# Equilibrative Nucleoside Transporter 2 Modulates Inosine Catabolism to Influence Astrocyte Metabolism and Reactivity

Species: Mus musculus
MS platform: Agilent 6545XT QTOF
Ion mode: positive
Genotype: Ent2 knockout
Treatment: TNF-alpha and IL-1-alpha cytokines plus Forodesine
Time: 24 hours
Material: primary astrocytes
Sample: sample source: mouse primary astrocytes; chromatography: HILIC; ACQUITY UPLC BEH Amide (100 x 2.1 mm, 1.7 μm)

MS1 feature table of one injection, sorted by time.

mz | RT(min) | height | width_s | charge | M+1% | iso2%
381.079 | 4.42 | 8.6e2 | 5 | - | - | -
539.111 | 4.42 | 3.0e2 | 3 | - | - | -
79.054 | 4.43 | 3.0e2 | 8 | - | - | -
96.081 | 4.46 | 7.7e2 | 75 | - | - | -
225.207 | 4.47 | 1.4e3 | 14 | - | - | -
161.093 | 4.47 | 3.0e2 | 2 | - | - | -
290.134 | 4.47 | 6.7e2 | 3 | - | - | -
499.011 | 4.48 | 1.3e3 | 3 | - | - | -
219.025 | 4.48 | 1.2e3 | 3 | - | - | -
483.037 | 4.48 | 1.2e3 | 3 | - | - | -
392.058 | 4.48 | 1.1e3 | 3 | - | - | -
215.139 | 4.48 | 8.5e2 | 7 | - | - | -
294.057 | 4.48 | 7.9e2 | 3 | - | - | -
430.013 | 4.48 | 7.6e2 | 2 | - | - | -
70.066 | 4.48 | 7.5e2 | 34 | - | - | -
520.993 | 4.48 | 6.2e2 | 3 | - | - | -
308.092 | 4.48 | 5.9e2 | 3 | - | - | -
185.176 | 4.48 | 5.5e2 | 9 | - | - | -
280.092 | 4.48 | 3.3e2 | 4 | - | - | -
169.086 | 4.48 | 3.3e2 | 6 | - | - | -
481.021 | 4.49 | 6.0e2 | 3 | - | - | -
536.965 | 4.49 | 5.2e2 | 3 | - | - | -
201.123 | 4.49 | 3.5e2 | 6 | - | - | -
262.129 | 4.50 | 1.2e3 | 4 | - | - | -
129.102 | 4.50 | 8.4e2 | 11 | - | - | -
496.995 | 4.50 | 4.9e2 | 3 | - | - | -
429.240 | 4.50 | 4.1e2 | 10 | - | - | -
200.095 | 4.52 | 4.2e2 | 4 | - | - | -
241.130 | 4.52 | 9.5e2 | 6 | - | - | -
247.953 | 4.52 | 4.7e2 | 3 | - | - | -
186.016 | 4.52 | 3.9e2 | 2 | - | - | -
430.963 | 4.53 | 1.4e3 | 3 | - | - | -
296.116 | 4.53 | 1.1e3 | 5 | - | - | -
229.980 | 4.53 | 1.1e3 | 4 | - | - | -
207.998 | 4.53 | 1.0e3 | 4 | - | - | -
446.936 | 4.53 | 9.3e2 | 3 | - | - | -
468.918 | 4.53 | 8.8e2 | 4 | - | - | -
414.988 | 4.53 | 8.5e2 | 3 | - | - | -
113.023 | 4.53 | 6.4e2 | 3 | - | - | -
637.951 | 4.53 | 5.4e2 | 2 | - | - | -
57.034 | 4.53 | 5.4e2 | 4 | - | - | -
263.926 | 4.53 | 5.2e2 | 4 | - | - | -
675.908 | 4.53 | 4.9e2 | 2 | - | - | -
484.892 | 4.53 | 4.8e2 | 3 | - | - | -
131.034 | 4.53 | 4.7e2 | 2 | - | - | -
452.944 | 4.54 | 8.0e2 | 4 | - | - | -
653.926 | 4.54 | 5.2e2 | 2 | - | - | -
192.024 | 4.54 | 4.7e2 | 3 | - | - | -
167.107 | 4.54 | 3.1e2 | 12 | - | - | -
115.076 | 4.56 | 3.6e2 | 5 | - | - | -
345.130 | 4.56 | 3.2e2 | 4 | - | - | -
177.124 | 4.57 | 3.5e2 | 4 | - | - | -
78.985 | 4.57 | 3.2e2 | 4 | - | - | -
298.813 | 4.58 | 5.7e2 | 3 | - | - | -
153.138 | 4.58 | 5.1e2 | 68 | - | - | -
159.150 | 4.58 | 4.1e2 | 4 | - | - | -
162.899 | 4.58 | 4.0e2 | 2 | - | - | -
157.169 | 4.58 | 3.3e2 | 2 | - | - | -
82.914 | 4.59 | 5.2e2 | 94 | - | - | -
282.839 | 4.59 | 4.4e2 | 2 | - | - | -
354.779 | 4.59 | 4.1e2 | 2 | - | - | -
83.050 | 4.60 | 3.6e2 | 9 | - | - | -
108.081 | 4.61 | 3.6e2 | 4 | - | - | -
165.054 | 4.62 | 3.9e2 | 29 | - | - | -
135.045 | 4.62 | 3.1e2 | 7 | - | - | -
140.126 | 4.62 | 2.7e2 | 2 | - | - | -
153.091 | 4.62 | 2.6e2 | 3 | - | - | -
347.084 | 4.62 | 1.1e3 | 4 | - | - | -
249.911 | 4.62 | 4.8e2 | 3 | - | - | -
247.912 | 4.63 | 1.6e3 | 5 | - | - | -
215.964 | 4.63 | 8.4e2 | 4 | - | - | -
74.024 | 4.63 | 7.1e2 | 4 | - | - | -
88.039 | 4.63 | 5.5e2 | 3 | - | - | -
386.956 | 4.63 | 4.5e2 | 2 | - | - | -
233.937 | 4.63 | 3.4e2 | 2 | - | - | -
287.905 | 4.63 | 3.0e2 | 6 | - | - | -
209.956 | 4.64 | 9.1e2 | 3 | - | - | -
402.931 | 4.64 | 5.6e2 | 4 | - | - | -
440.888 | 4.64 | 5.5e2 | 3 | - | - | -
100.076 | 4.64 | 4.0e2 | 12 | - | - | -
424.913 | 4.65 | 4.9e2 | 2 | - | - | -
152.071 | 4.65 | 2.8e2 | 7 | - | - | -
103.955 | 4.66 | 4.8e2 | 17 | - | - | -
95.060 | 4.67 | 5.7e2 | 16 | - | - | -
93.044 | 4.67 | 3.0e2 | 3 | - | - | -
83.060 | 4.67 | 1.3e3 | 75 | - | - | -
210.087 | 4.67 | 9.2e2 | 5 | - | - | -
198.087 | 4.67 | 6.3e2 | 4 | - | - | -
143.154 | 4.67 | 5.4e2 | 73 | - | - | -
190.082 | 4.67 | 4.3e2 | 3 | - | - | -
303.026 | 4.67 | 2.6e2 | 2 | - | - | -
181.109 | 4.68 | 1.3e3 | 5 | - | - | -
164.082 | 4.68 | 3.0e2 | 2 | - | - | -
78.985 | 4.69 | 3.5e2 | 7 | - | - | -
245.113 | 4.70 | 1.1e3 | 3 | - | - | -
162.076 | 4.70 | 7.6e2 | 4 | - | - | -
169.086 | 4.72 | 3.2e2 | 8 | - | - | -
186.197 | 4.73 | 3.4e2 | 30 | - | - | -
122.097 | 4.73 | 3.0e2 | 5 | - | - | -
156.102 | 4.74 | 1.4e3 | 5 | - | - | -
354.779 | 4.74 | 5.3e2 | 10 | - | - | -
157.170 | 4.74 | 2.8e2 | 9 | - | - | -
436.724 | 4.76 | 4.2e2 | 19 | - | - | -
139.050 | 4.76 | 3.0e2 | 4 | - | - | -
121.064 | 4.77 | 3.5e2 | 4 | - | - | -
213.208 | 4.77 | 3.4e2 | 4 | - | - | -
82.065 | 4.78 | 8.8e2 | 75 | - | - | -
120.065 | 4.79 | 6.8e2 | 3 | - | - | -
249.108 | 4.79 | 6.6e2 | 3 | - | - | -
152.070 | 4.79 | 4.1e2 | 25 | - | - | -
165.054 | 4.79 | 3.2e2 | 6 | - | - | -
102.056 | 4.80 | 4.3e2 | 3 | - | - | -
74.060 | 4.80 | 3.0e2 | 2 | - | - | -
399.347 | 4.82 | 3.0e2 | 4 | - | - | -
100.113 | 4.83 | 6.7e2 | 4 | - | - | -
346.047 | 4.84 | 1.2e3 | 3 | - | - | -
463.959 | 4.84 | 7.6e2 | 3 | - | - | -
330.072 | 4.84 | 7.5e2 | 3 | - | - | -
447.985 | 4.84 | 6.4e2 | 2 | - | - | -
485.940 | 4.84 | 3.9e2 | 2 | - | - | -
213.208 | 4.84 | 3.2e2 | 8 | - | - | -
179.049 | 4.85 | 4.7e2 | 3 | - | - | -
436.138 | 4.86 | 1.1e3 | 4 | - | - | -
196.857 | 4.86 | 3.4e2 | 2 | - | - | -
222.053 | 4.86 | 3.2e2 | 3 | - | - | -
112.077 | 4.87 | 3.2e2 | 5 | - | - | -
115.076 | 4.87 | 4.5e2 | 16 | - | - | -
429.240 | 4.87 | 2.9e2 | 5 | - | - | -
90.110 | 4.88 | 3.5e2 | 10 | - | - | -
232.140 | 4.88 | 2.8e2 | 3 | - | - | -
314.786 | 4.89 | 2.9e2 | 3 | - | - | -
144.927 | 4.91 | 1.1e3 | 25 | - | - | -
225.132 | 4.92 | 5.7e2 | 92 | - | - | -
140.127 | 4.92 | 2.9e2 | 4 | - | - | -
162.899 | 4.93 | 5.6e2 | 25 | - | - | -
322.831 | 4.93 | 4.4e2 | 23 | - | - | -
471.103 | 4.93 | 3.1e2 | 2 | - | - | -
261.174 | 4.94 | 8.8e2 | 25 | - | - | -
420.751 | 4.94 | 5.1e2 | 23 | - | - | -
560.079 | 4.94 | 3.9e2 | 2 | - | - | -
178.874 | 4.95 | 1.0e3 | 26 | - | - | -
404.777 | 4.95 | 5.2e2 | 22 | - | - | -
246.181 | 4.95 | 5.0e2 | 5 | - | - | -
286.213 | 4.95 | 4.6e2 | 11 | - | - | -
124.076 | 4.96 | 3.8e2 | 5 | - | - | -
412.113 | 4.96 | 3.5e2 | 2 | - | - | -
98.975 | 4.97 | 6.7e2 | 43 | - | - | -
75.092 | 4.97 | 4.7e2 | 53 | - | - | -
298.813 | 4.97 | 8.5e2 | 24 | - | - | -
142.142 | 4.97 | 6.1e2 | 36 | - | - | -
322.259 | 4.99 | 3.7e2 | 23 | - | - | -
157.170 | 5.01 | 3.2e2 | 3 | - | - | -
100.076 | 5.01 | 3.0e2 | 5 | - | - | -
370.052 | 5.02 | 6.8e2 | 3 | - | - | -
423.981 | 5.02 | 4.7e2 | 3 | - | - | -
445.963 | 5.02 | 4.2e2 | 2 | - | - | -
468.094 | 5.02 | 1.3e3 | 3 | - | - | -
426.047 | 5.02 | 1.1e3 | 4 | - | - | -
159.168 | 5.02 | 9.7e2 | 29 | - | - | -
386.025 | 5.02 | 8.6e2 | 3 | - | - | -
408.007 | 5.02 | 5.2e2 | 3 | - | - | -
109.076 | 5.03 | 4.5e2 | 51 | - | - | -
266.865 | 5.03 | 3.7e2 | 13 | - | - | -
213.208 | 5.03 | 3.2e2 | 4 | - | - | -
99.081 | 5.04 | 1.3e3 | 61 | - | - | -
110.096 | 5.04 | 1.0e3 | 66 | - | - | -
515.155 | 5.04 | 8.1e2 | 3 | - | - | -
338.806 | 5.04 | 6.3e2 | 23 | - | - | -
129.102 | 5.04 | 3.7e2 | 24 | - | - | -
282.839 | 5.06 | 7.8e2 | 24 | - | - | -
165.054 | 5.06 | 3.3e2 | 16 | - | - | -
138.066 | 5.07 | 6.2e2 | 30 | - | - | -
201.102 | 5.07 | 5.9e2 | 44 | - | - | -
130.159 | 5.07 | 4.6e2 | 63 | - | - | -
58.065 | 5.08 | 1.0e3 | 64 | - | - | -
204.226 | 5.08 | 4.6e2 | 35 | - | - | -
157.169 | 5.08 | 2.8e2 | 7 | - | - | -
156.149 | 5.09 | 8.6e2 | 52 | - | - | -
705.980 | 5.09 | 4.3e2 | 2 | - | - | -
125.107 | 5.10 | 1.1e3 | 54 | - | - | -
320.218 | 5.10 | 5.0e2 | 8 | - | - | -
437.302 | 5.10 | 4.5e2 | 57 | - | - | -
155.070 | 5.10 | 2.9e2 | 3 | - | - | -
630.070 | 5.11 | 1.4e3 | 4 | - | - | -
668.025 | 5.11 | 9.7e2 | 4 | - | - | -
683.999 | 5.11 | 8.4e2 | 3 | - | - | -
333.196 | 5.11 | 7.0e2 | 5 | - | - | -
652.050 | 5.11 | 3.9e2 | 3 | - | - | -
375.098 | 5.12 | 1.1e3 | 5 | - | - | -
138.055 | 5.12 | 6.1e2 | 3 | - | - | -
466.132 | 5.12 | 6.1e2 | 2 | - | - | -
182.082 | 5.12 | 5.5e2 | 7 | - | - | -
446.135 | 5.12 | 5.3e2 | 4 | - | - | -
104.071 | 5.12 | 5.0e2 | 19 | - | - | -
59.061 | 5.12 | 4.3e2 | 35 | - | - | -
144.065 | 5.12 | 4.0e2 | 2 | - | - | -
103.086 | 5.12 | 3.2e2 | 3 | - | - | -
156.077 | 5.12 | 3.2e2 | 3 | - | - | -
359.124 | 5.12 | 3.1e2 | 2 | - | - | -
702.070 | 5.12 | 7.0e2 | 4 | - | - | -
186.076 | 5.12 | 6.4e2 | 4 | - | - | -
111.080 | 5.12 | 6.4e2 | 40 | - | - | -
402.098 | 5.12 | 4.3e2 | 3 | - | - | -
85.065 | 5.12 | 2.8e2 | 4 | - | - | -
112.076 | 5.12 | 2.7e2 | 5 | - | - | -
465.332 | 5.12 | 2.4e2 | 4 | - | - | -
123.055 | 5.13 | 1.3e3 | 5 | - | - | -
78.985 | 5.13 | 6.1e2 | 21 | - | - | -
122.081 | 5.13 | 5.5e2 | 20 | - | - | -
169.086 | 5.13 | 4.7e2 | 55 | - | - | -
686.096 | 5.13 | 4.2e2 | 3 | - | - | -
463.317 | 5.13 | 4.1e2 | 60 | - | - | -
212.842 | 5.14 | 7.8e2 | 4 | - | - | -
196.868 | 5.14 | 6.0e2 | 4 | - | - | -
127.075 | 5.14 | 4.9e2 | 26 | - | - | -
109.065 | 5.14 | 4.2e2 | 4 | - | - | -
345.130 | 5.14 | 3.5e2 | 4 | - | - | -
213.208 | 5.15 | 3.3e2 | 5 | - | - | -
123.117 | 5.15 | 2.6e2 | 6 | - | - | -
79.054 | 5.16 | 5.3e2 | 44 | - | - | -
335.074 | 5.16 | 5.1e2 | 2 | - | - | -
139.075 | 5.17 | 4.9e2 | 33 | - | - | -
107.086 | 5.17 | 3.5e2 | 10 | - | - | -
135.044 | 5.17 | 2.3e2 | 4 | - | - | -
91.054 | 5.17 | 4.6e2 | 54 | - | - | -
228.226 | 5.18 | 1.5e3 | 75 | - | - | -
162.899 | 5.18 | 4.5e2 | 4 | - | - | -
165.054 | 5.18 | 3.0e2 | 3 | - | - | -
144.927 | 5.19 | 1.1e3 | 5 | - | - | -
75.092 | 5.19 | 4.1e2 | 5 | - | - | -
251.982 | 5.19 | 3.0e2 | 6 | - | - | -
282.839 | 5.20 | 5.6e2 | 4 | - | - | -
94.930 | 5.20 | 3.5e2 | 5 | - | - | -
322.831 | 5.20 | 3.4e2 | 3 | - | - | -
198.197 | 5.21 | 1.2e3 | 7 | - | - | -
298.813 | 5.21 | 5.3e2 | 4 | - | - | -
88.022 | 5.21 | 2.8e2 | 4 | - | - | -
103.955 | 5.22 | 6.5e2 | 18 | - | - | -
128.126 | 5.22 | 4.3e2 | 6 | - | - | -
128.070 | 5.22 | 2.6e2 | 3 | - | - | -
147.169 | 5.22 | 9.7e2 | 6 | - | - | -
97.028 | 5.23 | 1.5e3 | 4 | - | - | -
112.051 | 5.23 | 1.2e3 | 3 | - | - | -
384.979 | 5.23 | 5.8e2 | 2 | - | - | -
347.025 | 5.23 | 4.2e2 | 2 | - | - | -
139.051 | 5.23 | 3.8e2 | 8 | - | - | -
251.160 | 5.24 | 3.2e2 | 3 | - | - | -
111.044 | 5.24 | 3.0e2 | 6 | - | - | -
108.080 | 5.24 | 2.9e2 | 10 | - | - | -
527.069 | 5.25 | 9.6e2 | 4 | - | - | -
511.095 | 5.25 | 8.6e2 | 3 | - | - | -
490.224 | 5.25 | 6.9e2 | 2 | - | - | -
184.073 | 5.26 | 7.6e2 | 5 | - | - | -
700.148 | 5.26 | 5.6e2 | 2 | - | - | -
269.944 | 5.26 | 5.4e2 | 3 | - | - | -
170.033 | 5.26 | 4.6e2 | 2 | - | - | -
155.070 | 5.26 | 3.7e2 | 18 | - | - | -
402.097 | 5.26 | 3.2e2 | 8 | - | - | -
634.113 | 5.27 | 1.4e3 | 2 | - | - | -
234.024 | 5.27 | 1.3e3 | 3 | - | - | -
194.033 | 5.27 | 1.2e3 | 3 | - | - | -
672.069 | 5.27 | 7.5e2 | 2 | - | - | -
98.000 | 5.27 | 6.5e2 | 2 | - | - | -
694.050 | 5.27 | 5.9e2 | 2 | - | - | -
87.055 | 5.27 | 5.3e2 | 2 | - | - | -
314.056 | 5.27 | 4.7e2 | 2 | - | - | -
154.059 | 5.27 | 4.2e2 | 2 | - | - | -
483.016 | 5.27 | 3.9e2 | 2 | - | - | -
227.125 | 5.27 | 3.3e2 | 2 | - | - | -
656.095 | 5.27 | 7.6e2 | 2 | - | - | -
446.135 | 5.27 | 6.4e2 | 10 | - | - | -
253.970 | 5.27 | 3.9e2 | 4 | - | - | -
783.407 | 5.27 | 3.6e2 | 2 | 3 | 155 | -
564.081 | 5.28 | 1.1e3 | 3 | - | - | -
298.096 | 5.28 | 8.7e2 | 7 | - | - | -
548.107 | 5.28 | 8.4e2 | 3 | - | - | -
113.060 | 5.28 | 5.4e2 | 55 | - | - | -
375.098 | 5.29 | 1.4e3 | 11 | - | - | -
196.878 | 5.29 | 5.7e2 | 5 | - | - | -
107.086 | 5.29 | 3.6e2 | 11 | - | - | -
180.904 | 5.29 | 2.9e2 | 4 | - | - | -
275.953 | 5.29 | 2.9e2 | 4 | - | - | -
212.851 | 5.30 | 4.2e2 | 5 | - | - | -
100.076 | 5.30 | 2.8e2 | 5 | - | - | -
109.065 | 5.31 | 4.0e2 | 10 | - | - | -
125.071 | 5.31 | 4.0e2 | 42 | - | - | -
152.070 | 5.31 | 3.0e2 | 3 | - | - | -
176.875 | 5.31 | 1.2e3 | 3 | - | - | -
144.927 | 5.31 | 6.1e2 | 6 | - | - | -
429.239 | 5.31 | 4.2e2 | 27 | - | - | -
182.082 | 5.31 | 3.9e2 | 11 | - | - | -
178.874 | 5.31 | 3.7e2 | 2 | - | - | -
75.092 | 5.31 | 3.4e2 | 4 | - | - | -
154.086 | 5.31 | 2.8e2 | 4 | - | - | -
77.038 | 5.32 | 5.5e2 | 62 | - | - | -
324.059 | 5.33 | 1.3e3 | 3 | - | - | -
447.066 | 5.33 | 1.2e3 | 3 | - | - | -
362.014 | 5.33 | 6.4e2 | 3 | - | - | -
346.041 | 5.33 | 6.2e2 | 3 | - | - | -
112.051 | 5.34 | 1.3e3 | 3 | - | - | -
86.060 | 5.34 | 7.9e2 | 30 | - | - | -
109.076 | 5.34 | 3.5e2 | 7 | - | - | -
102.056 | 5.34 | 2.7e2 | 7 | - | - | -
357.123 | 5.35 | 1.3e3 | 4 | - | - | -
393.017 | 5.35 | 7.2e2 | 4 | - | - | -
430.972 | 5.35 | 6.0e2 | 3 | - | - | -
719.081 | 5.35 | 5.3e2 | 2 | - | - | -
101.060 | 5.35 | 4.7e2 | 39 | - | - | -
110.035 | 5.35 | 4.3e2 | 2 | - | - | -
405.008 | 5.35 | 4.2e2 | 4 | - | - | -
462.921 | 5.35 | 3.9e2 | 3 | - | - | -
97.028 | 5.36 | 1.6e3 | 4 | - | - | -
424.965 | 5.36 | 1.3e3 | 5 | - | - | -
697.100 | 5.36 | 1.2e3 | 2 | - | - | -
446.947 | 5.36 | 8.4e2 | 3 | - | - | -
735.056 | 5.36 | 7.9e2 | 2 | - | - | -
757.037 | 5.36 | 4.4e2 | 2 | - | - | -
484.902 | 5.36 | 3.8e2 | 3 | - | - | -
359.123 | 5.36 | 3.7e2 | 9 | - | - | -
199.144 | 5.36 | 3.6e2 | 4 | - | - | -
167.107 | 5.37 | 6.7e2 | 22 | - | - | -
123.055 | 5.37 | 2.8e2 | 4 | - | - | -
113.115 | 5.38 | 5.7e2 | 6 | - | - | -
128.070 | 5.38 | 4.5e2 | 7 | - | - | -
129.102 | 5.38 | 4.4e2 | 6 | - | - | -
139.051 | 5.38 | 3.8e2 | 8 | - | - | -
287.208 | 5.38 | 3.8e2 | 2 | - | - | -
183.102 | 5.38 | 2.6e2 | 3 | - | - | -
116.107 | 5.39 | 9.3e2 | 40 | - | - | -
116.071 | 5.39 | 8.6e2 | 5 | - | - | -
202.180 | 5.39 | 5.2e2 | 72 | - | - | -
304.161 | 5.39 | 4.6e2 | 2 | - | - | -
103.086 | 5.39 | 3.6e2 | 13 | - | - | -
95.061 | 5.39 | 2.8e2 | 5 | - | - | -
153.091 | 5.40 | 3.8e2 | 25 | - | - | -
156.043 | 5.41 | 9.4e2 | 2 | - | - | -
165.054 | 5.41 | 3.7e2 | 4 | - | - | -
122.097 | 5.41 | 2.4e2 | 3 | - | - | -
174.896 | 5.41 | 1.1e3 | 8 | - | - | -
294.855 | 5.41 | 7.2e2 | 2 | - | - | -
278.880 | 5.41 | 5.0e2 | 3 | - | - | -
103.955 | 5.41 | 5.0e2 | 18 | - | - | -
158.921 | 5.42 | 8.3e2 | 7 | - | - | -
256.899 | 5.43 | 3.5e2 | 5 | - | - | -
280.964 | 5.45 | 7.2e2 | 5 | - | - | -
416.860 | 5.45 | 7.0e2 | 4 | - | - | -
400.899 | 5.45 | 6.2e2 | 4 | - | - | -
454.815 | 5.45 | 4.5e2 | 5 | - | - | -
120.966 | 5.45 | 4.4e2 | 2 | - | - | -
356.075 | 5.46 | 3.7e2 | 2 | - | - | -
302.923 | 5.46 | 3.5e2 | 4 | - | - | -
450.017 | 5.48 | 1.3e3 | 3 | - | - | -
348.070 | 5.48 | 9.3e2 | 3 | - | - | -
512.038 | 5.48 | 4.5e2 | 2 | - | - | -
109.065 | 5.49 | 3.7e2 | 5 | - | - | -
251.982 | 5.51 | 4.9e2 | 13 | - | - | -
142.947 | 5.51 | 4.7e2 | 7 | - | - | -
121.064 | 5.51 | 3.0e2 | 4 | - | - | -
324.059 | 5.53 | 5.4e2 | 4 | - | - | -
299.941 | 5.54 | 4.4e2 | 5 | - | - | -
276.155 | 5.55 | 3.4e2 | 3 | - | - | -
179.982 | 5.56 | 1.5e3 | 5 | - | - | -
283.045 | 5.56 | 1.5e3 | 3 | - | - | -
305.027 | 5.56 | 1.3e3 | 4 | - | - | -
321.000 | 5.56 | 7.5e2 | 4 | - | - | -
120.966 | 5.56 | 6.5e2 | 5 | - | - | -
113.060 | 5.56 | 5.3e2 | 14 | - | - | -
424.064 | 5.56 | 4.8e2 | 2 | - | - | -
446.046 | 5.56 | 3.6e2 | 2 | - | - | -
532.186 | 5.56 | 6.5e2 | 3 | - | - | -
182.082 | 5.56 | 5.0e2 | 13 | - | - | -
124.077 | 5.56 | 4.0e2 | 4 | - | - | -
153.091 | 5.56 | 3.8e2 | 11 | - | - | -
141.091 | 5.56 | 3.2e2 | 7 | - | - | -
185.990 | 5.58 | 5.3e2 | 8 | - | - | -
277.103 | 5.58 | 4.9e2 | 3 | - | - | -
137.097 | 5.58 | 4.1e2 | 14 | - | - | -
342.982 | 5.58 | 4.1e2 | 4 | - | - | -
201.964 | 5.59 | 1.3e3 | 7 | - | - | -
217.938 | 5.59 | 7.9e2 | 7 | - | - | -
99.044 | 5.59 | 5.7e2 | 16 | - | - | -
148.060 | 5.59 | 2.5e2 | 3 | - | - | -
84.045 | 5.60 | 9.1e2 | 10 | - | - | -
91.054 | 5.60 | 3.9e2 | 13 | - | - | -
155.071 | 5.60 | 2.8e2 | 3 | - | - | -
211.038 | 5.61 | 7.1e2 | 2 | - | - | -
130.050 | 5.61 | 6.5e2 | 8 | - | - | -
109.101 | 5.61 | 6.0e2 | 38 | - | - | -
139.051 | 5.61 | 4.0e2 | 9 | - | - | -
154.086 | 5.61 | 3.2e2 | 7 | - | - | -
165.054 | 5.61 | 3.1e2 | 5 | - | - | -
223.977 | 5.63 | 1.0e3 | 20 | - | - | -
152.057 | 5.63 | 4.4e2 | 2 | - | - | -
139.075 | 5.63 | 3.9e2 | 13 | - | - | -
104.071 | 5.63 | 3.5e2 | 5 | - | - | -
132.076 | 5.64 | 5.0e2 | 13 | - | - | -
86.060 | 5.64 | 4.7e2 | 11 | - | - | -
111.044 | 5.64 | 4.6e2 | 12 | - | - | -
138.066 | 5.64 | 4.1e2 | 13 | - | - | -
158.922 | 5.64 | 3.9e2 | 7 | - | - | -
